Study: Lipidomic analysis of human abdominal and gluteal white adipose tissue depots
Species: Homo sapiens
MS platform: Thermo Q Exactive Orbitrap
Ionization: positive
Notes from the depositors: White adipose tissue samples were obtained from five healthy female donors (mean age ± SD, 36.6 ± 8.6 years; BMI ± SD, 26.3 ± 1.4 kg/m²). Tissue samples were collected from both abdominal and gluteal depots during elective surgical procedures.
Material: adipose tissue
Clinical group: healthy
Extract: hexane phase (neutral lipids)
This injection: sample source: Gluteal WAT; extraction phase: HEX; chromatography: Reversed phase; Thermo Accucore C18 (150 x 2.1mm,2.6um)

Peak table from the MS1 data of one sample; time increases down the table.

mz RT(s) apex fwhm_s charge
644.495 17 2.6e4 16 -
289.274 19 3.0e4 32 -
316.249 22 3.4e4 27 -
492.826 28 3.5e4 16 -
646.454 28 3.1e4 19 -
269.139 28 2.8e4 19 -
671.566 28 2.7e4 27 -
314.278 30 3.2e4 16 -
315.180 30 3.2e4 21 -
252.204 30 3.0e4 24 -
302.197 30 2.8e4 21 -
623.956 33 3.3e4 13 -
503.415 33 2.9e4 11 -
549.381 38 3.4e4 13 -
630.566 44 1.3e5 8 -
520.334 46 9.6e5 8 -
316.212 46 7.0e5 11 -
564.360 46 4.5e5 11 -
608.387 46 3.2e5 11 -
652.413 46 2.2e5 11 -
272.186 46 1.9e5 24 -
330.228 46 1.7e5 32 -
560.873 46 1.2e5 13 -
368.883 46 8.9e4 11 -
430.266 49 4.1e5 8 -
284.188 49 3.5e5 8 -
328.214 49 2.3e5 8 -
402.234 49 2.0e5 16 -
492.885 49 1.6e5 16 -
402.271 52 1.3e6 8 -
342.213 52 1.2e6 11 -
298.187 52 1.2e6 11 -
386.239 52 1.0e6 11 -
328.234 52 5.9e5 11 -
273.168 52 5.9e5 13 -
372.223 52 4.9e5 8 -
261.223 52 3.9e5 16 -
300.279 52 2.9e5 13 -
400.255 52 2.8e5 8 -
372.260 52 2.6e5 11 -
269.138 52 2.3e5 13 -
258.207 52 1.0e5 29 -
286.202 52 6.7e4 19 -
268.212 54 1.2e6 11 -
299.111 54 6.0e5 11 -
255.158 54 4.8e5 13 -
309.228 54 3.5e5 11 -
277.129 54 2.9e5 8 -
293.197 54 1.9e5 13 -
331.211 54 6.7e4 24 -
291.254 57 1.7e5 24 -
330.192 57 7.7e4 19 -
309.169 57 5.4e4 19 -
262.129 60 1.0e6 11 -
451.231 60 2.7e5 13 -
299.184 60 1.9e5 8 -
279.094 60 1.4e5 13 -
527.870 60 9.2e4 21 -
251.165 60 8.7e4 16 -
316.249 60 6.9e4 48 -
313.201 60 6.3e4 45 -
346.223 60 6.1e4 29 -
332.244 60 5.9e4 19 -
266.173 60 5.6e4 93 -
275.201 60 4.9e4 104 -
304.300 62 1.2e6 11 -
318.301 62 9.0e5 8 -
772.543 62 8.9e5 13 1
357.148 62 7.4e5 11 -
376.307 62 6.9e5 11 1
414.286 62 5.5e5 8 -
371.163 62 5.1e5 13 -
326.197 62 4.4e5 13 -
343.296 62 4.3e5 8 -
341.197 62 4.2e5 11 -
311.186 62 4.0e5 11 -
460.272 62 3.8e5 19 -
319.285 62 3.6e5 11 -
354.228 62 3.4e5 11 -
415.213 62 3.4e5 8 -
468.391 62 3.2e5 19 1
356.244 62 3.2e5 11 -
395.365 62 3.1e5 19 -
474.308 62 3.0e5 13 -
267.123 62 3.0e5 11 -
288.254 62 2.9e5 11 -
432.239 62 2.8e5 8 -
682.365 62 2.7e5 11 -
817.573 62 2.6e5 16 -
512.417 62 2.5e5 13 1
392.265 62 2.5e5 19 -
337.201 62 2.4e5 11 -
295.191 62 2.3e5 11 -
285.134 62 2.2e5 11 -
265.181 62 2.1e5 29 -
271.189 62 2.1e5 16 -
343.132 62 2.0e5 8 -
491.113 62 1.8e5 8 -
460.294 62 1.8e5 11 -
504.321 62 1.8e5 11 -
294.264 62 1.7e5 8 -
332.280 62 1.5e5 11 -
255.196 62 1.5e5 16 -
385.179 62 1.4e5 13 -
336.311 62 1.3e5 13 -
323.186 62 1.3e5 8 -
302.233 62 1.3e5 24 -
448.292 62 1.3e5 13 -
416.268 62 1.2e5 11 -
421.292 62 1.1e5 13 -
253.144 62 1.1e5 21 -
376.234 62 1.0e5 11 -
861.599 62 1.0e5 70 -
904.623 62 9.9e4 16 -
592.374 62 8.8e4 13 -
342.301 62 8.0e4 240 -
386.254 62 8.0e4 27 -
316.285 62 7.6e4 27 -
356.389 62 7.6e4 16 -
358.296 62 7.5e4 19 -
388.306 62 7.2e4 27 -
295.154 62 7.1e4 27 -
545.462 62 6.9e4 149 -
356.279 62 6.5e4 162 -
279.196 62 6.5e4 58 -
255.123 62 6.0e4 16 -
358.259 62 5.7e4 61 -
340.249 62 5.5e4 19 -
284.223 62 5.4e4 50 -
374.255 62 5.3e4 51 -
284.332 65 1.1e6 19 1
375.323 65 4.4e5 13 -
330.337 65 4.0e5 16 -
298.347 65 1.5e5 35 -
376.271 65 1.1e5 19 -
328.322 65 1.0e5 29 -
325.238 65 7.0e4 184 -
891.785 65 4.8e4 114 -
297.170 68 8.8e4 21 -
298.202 70 6.6e5 11 -
310.202 70 4.5e5 11 -
338.233 70 2.0e5 11 -
293.175 70 2.0e5 13 -
326.233 70 1.8e5 24 -
269.175 70 1.2e5 37 -
274.202 70 8.8e4 29 -
353.195 70 6.2e4 13 -
362.254 70 5.2e4 27 -
342.228 73 3.0e5 11 -
370.259 73 1.1e5 32 -
372.239 73 9.6e4 21 -
302.197 73 7.4e4 27 -
314.233 73 7.1e4 29 -
351.253 73 5.1e4 67 -
901.807 73 4.7e4 19 -
286.202 73 4.6e4 21 -
340.285 73 4.5e4 61 -
732.548 73 4.4e4 11 -
261.093 73 3.4e4 11 -
268.865 76 6.1e4 53 -
307.248 76 4.7e4 11 -
283.191 78 4.8e5 13 1
290.270 78 4.3e5 11 -
300.217 78 2.0e5 32 -
325.202 78 1.8e5 43 -
270.862 78 4.8e4 19 -
323.222 81 3.7e5 11 -
356.244 81 3.4e5 13 -
444.348 81 1.8e5 13 -
299.176 81 9.8e4 11 -
462.345 81 3.8e4 21 -
404.840 81 3.8e4 27 -
353.843 81 3.7e4 27 -
611.547 81 3.7e4 19 -
348.239 84 1.3e6 8 -
309.207 84 3.8e5 21 1
384.275 84 1.3e5 21 -
316.155 84 8.8e4 13 -
280.891 84 7.3e4 224 -
354.264 84 4.8e4 11 -
262.926 84 4.5e4 61 -
369.828 86 4.8e4 50 -
319.226 86 4.8e4 35 -
263.201 86 4.3e4 42 -
337.238 89 4.5e5 11 -
281.175 89 4.0e5 13 -
336.254 89 3.1e5 11 -
284.850 89 9.5e4 128 -
730.524 89 9.0e4 240 -
263.165 89 7.8e4 45 -
282.906 89 7.5e4 120 -
340.864 89 7.4e4 90 -
361.200 89 7.1e4 13 -
267.918 89 7.0e4 138 -
286.949 89 6.8e4 109 -
297.898 89 5.4e4 45 -
402.359 89 4.8e4 61 -
866.779 89 4.7e4 29 -
352.837 89 4.1e4 19 -
865.770 89 4.0e4 32 -
684.577 89 3.8e4 88 -
337.201 91 3.8e5 11 -
339.217 91 3.2e5 13 -
354.228 91 1.4e5 13 -
327.217 91 9.6e4 35 -
252.217 91 5.3e4 85 -
287.242 91 5.2e4 144 -
319.880 91 5.1e4 85 -
336.852 91 5.0e4 64 -
528.391 91 4.5e4 98 -
425.842 91 4.4e4 29 -
420.825 91 4.1e4 69 -
460.328 91 4.0e4 40 -
293.175 94 1.1e6 11 1
312.254 94 6.4e5 13 -
338.233 94 4.2e5 11 -
289.178 94 2.1e5 11 -
265.217 94 8.3e4 242 -
329.280 94 3.7e4 40 -
254.139 94 3.6e4 45 -
358.202 97 1.4e6 11 1
335.126 97 1.2e6 11 -
351.100 97 7.0e5 8 -
329.233 97 1.0e5 21 -
346.259 97 7.5e4 19 -
301.249 97 7.4e4 13 -
267.232 97 7.4e4 218 -
368.823 97 6.6e4 138 -
408.852 97 6.5e4 96 -
385.813 97 5.4e4 106 -
362.254 97 4.0e4 43 -
302.306 99 4.2e5 11 -
372.275 99 7.0e4 40 -
388.306 99 4.2e4 35 -
323.186 99 4.0e4 19 -
269.248 102 2.8e5 13 -
323.932 102 4.4e4 53 -
267.173 107 9.7e5 11 1
284.908 107 7.2e4 133 -
295.884 107 7.1e4 216 -
317.116 110 8.8e5 11 -
341.233 110 6.6e4 205 -
389.113 110 5.0e4 32 -
310.223 110 3.8e4 16 -
444.310 113 4.3e5 11 -
421.234 113 3.4e5 11 -
901.806 113 5.8e4 101 -
792.672 113 4.5e4 66 -
294.215 113 4.0e4 43 -
273.185 115 1.0e5 13 -
257.175 115 5.3e4 40 -
531.410 115 3.8e4 27 -
416.266 115 3.1e4 11 -
386.290 118 8.5e4 13 -
444.333 118 8.1e4 29 -
732.548 118 7.2e4 11 -
435.871 118 4.4e4 85 -
367.883 118 3.8e4 50 -
688.523 121 1.0e5 16 -
391.830 121 4.1e4 48 -
644.495 123 1.6e5 16 -
418.881 123 9.3e4 184 -
304.896 123 7.8e4 218 -
486.869 123 5.6e4 136 -
503.415 123 3.7e4 32 -
722.507 126 9.6e4 21 -
400.306 126 6.5e4 24 -
372.067 126 3.9e4 27 -
600.469 129 2.8e5 16 1
678.480 129 2.0e5 19 1
329.233 129 5.4e4 45 -
611.546 129 3.8e4 37 -
448.364 129 3.6e4 35 -
508.370 129 3.6e4 40 -
311.186 129 3.5e4 16 -
352.837 129 3.2e4 27 -
556.443 131 4.8e5 16 1
634.454 131 4.2e5 16 1
340.249 131 1.2e5 13 -
368.280 131 9.6e4 13 -
388.270 131 6.3e4 37 -
668.547 131 5.0e4 133 -
367.248 131 4.9e4 45 -
590.428 134 8.5e5 16 1
512.417 134 6.9e5 19 1
728.517 134 6.7e5 750 -
279.196 134 7.9e4 37 -
549.381 134 4.4e4 74 -
403.234 137 7.5e5 11 -
425.216 137 7.4e5 11 -
448.292 137 4.1e5 11 -
516.355 137 4.2e4 16 -
419.248 137 4.0e4 48 -
596.438 139 1.3e6 689 1
468.391 139 1.0e6 16 1
686.497 139 9.5e4 251 -
258.243 139 5.1e4 13 -
386.290 139 4.8e4 11 -
299.186 139 4.1e4 19 -
424.364 142 1.4e6 16 1
772.544 142 4.3e5 565 -
729.521 142 2.7e5 544 -
816.570 142 2.4e5 549 -
323.222 142 1.9e5 16 -
287.222 142 1.2e5 21 -
369.264 142 8.1e4 53 -
507.331 142 5.6e4 13 -
381.263 142 5.6e4 16 -
447.845 142 4.9e4 48 -
287.149 142 4.1e4 40 -
315.180 145 4.8e4 21 -
453.399 145 4.3e4 21 -
380.338 147 8.3e5 16 1
363.311 147 2.6e5 16 -
486.380 147 2.3e5 21 1
441.322 147 1.9e5 16 -
461.830 147 1.4e5 365 -
463.304 147 1.0e5 13 -
293.248 147 7.6e4 19 -
376.325 147 4.4e4 56 -
725.614 147 4.3e4 109 -
397.296 150 6.0e5 16 1
336.311 150 4.2e5 16 1
442.353 150 2.9e5 16 1
340.249 150 2.6e5 11 -
319.285 150 1.7e5 21 -
419.278 150 1.6e5 13 -
329.280 150 1.3e5 16 -
368.280 150 1.1e5 16 -
271.154 150 1.0e5 24 -
412.379 150 9.7e4 13 -
312.225 150 5.0e4 51 -
663.455 150 4.6e4 77 -
754.655 150 4.6e4 90 -
307.191 153 3.8e5 13 -
342.264 153 3.8e4 74 -
640.464 155 1.2e6 675 1
398.327 155 5.0e5 16 1
375.251 155 3.0e5 16 -
362.866 155 1.3e5 408 -
530.371 155 6.0e4 27 -
466.364 155 5.2e4 93 -
320.316 155 4.3e4 11 -
307.225 155 4.2e4 27 -
354.273 155 4.1e4 19 -
448.364 155 3.8e4 29 -
552.395 155 3.7e4 58 -
279.094 155 3.6e4 16 -
331.225 158 1.7e5 16 -
326.269 158 1.3e5 16 -
294.879 158 1.2e5 259 -
505.856 158 7.5e4 168 -
377.310 158 6.2e4 165 -
646.455 158 5.0e4 106 -
611.546 158 4.3e4 40 -
340.285 158 4.2e4 19 -
311.295 161 2.8e5 13 -
421.336 161 1.8e5 270 -
356.353 161 1.4e5 16 -
624.442 161 7.7e4 141 -
774.550 161 5.3e4 130 -
299.222 163 1.3e5 16 -
448.416 163 8.1e4 16 -
580.918 163 6.9e4 91 -
706.454 166 9.3e4 11 -
260.158 166 4.2e4 27 -
519.410 166 4.0e4 101 -
363.172 169 9.8e4 19 -
428.338 169 9.3e4 19 -
252.051 169 8.3e4 19 -
385.154 169 6.7e4 11 -
602.931 169 5.9e4 101 -
408.231 171 2.9e5 16 1
321.243 171 1.9e5 11 -
598.507 171 4.5e4 109 -
374.064 171 3.7e4 37 -
690.458 174 1.3e5 11 -
558.905 174 7.4e4 155 -
384.311 174 7.3e4 29 -
536.892 174 6.7e4 157 -
356.389 174 6.2e4 112 -
557.445 174 4.8e4 35 -
360.311 174 4.3e4 101 -
736.609 174 4.2e4 21 -
463.132 177 1.5e5 29 1
480.158 177 9.3e4 27 -
508.190 177 7.1e4 24 -
462.344 177 6.7e4 131 -
386.290 177 6.4e4 11 -
485.114 177 5.1e4 16 -
527.869 177 4.6e4 29 -
275.201 177 4.3e4 27 -
336.129 177 4.1e4 51 -
385.259 179 2.0e5 8 -
323.222 179 1.6e5 13 -
544.386 179 1.3e5 16 -
351.254 179 4.1e4 32 -
604.443 182 2.9e5 11 -
330.337 182 2.1e5 174 1
363.871 182 6.2e4 192 -
